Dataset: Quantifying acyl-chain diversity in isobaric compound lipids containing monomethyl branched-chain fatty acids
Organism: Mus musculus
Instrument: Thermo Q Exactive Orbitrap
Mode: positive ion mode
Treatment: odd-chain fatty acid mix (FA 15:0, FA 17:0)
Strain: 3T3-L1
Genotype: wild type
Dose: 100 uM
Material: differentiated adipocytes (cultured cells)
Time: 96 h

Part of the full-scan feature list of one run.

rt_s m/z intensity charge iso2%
1561 831.6842 2.0e6 1 -
1561 912.7991 1.4e6 - -
1561 522.4595 4.9e5 - -
1561 1674.4719 4.0e5 - -
1561 785.6981 7.1e5 1 -
1561 240.2680 6.6e5 - -
1561 809.7747 4.3e5 - -
1561 764.5730 3.9e5 - -
1561 564.5416 3.9e5 - -
1562 535.4724 3.9e6 1 -
1562 856.7775 1.4e6 1 -
1563 507.4766 2.0e6 1 -
1563 495.4764 1.2e6 1 -
1563 521.4561 1.0e6 - -
1563 1700.4891 4.9e5 1 -
1563 1675.4766 4.1e5 - -
1563 797.6993 3.8e5 - -
1564 952.8311 3.4e6 1 39
1564 754.7276 2.5e6 1 21
1564 450.3573 1.7e6 - -
1564 481.4607 1.3e6 1 -
1564 413.2657 9.9e5 1 -
1564 934.8219 9.7e5 - -
1564 919.7712 6.5e5 1 -
1564 737.7018 6.2e5 1 -
1564 579.5333 4.4e5 - -
1564 957.7888 4.1e5 - -
1564 936.8306 3.5e5 - -
1564 1648.4576 3.5e5 - -
1565 537.5226 1.7e6 1 -
1565 931.7737 1.1e6 1 -
1565 830.7615 4.6e5 - -
1565 1726.5040 4.1e5 - -
1566 436.3416 2.7e6 1 -
1566 465.3763 1.4e6 1 -
1566 493.4075 1.4e6 - -
1566 766.7275 8.7e5 1 -
1566 1792.5524 3.5e5 1 -
1567 986.9100 3.6e6 1 26
1567 958.8787 3.6e6 1 -
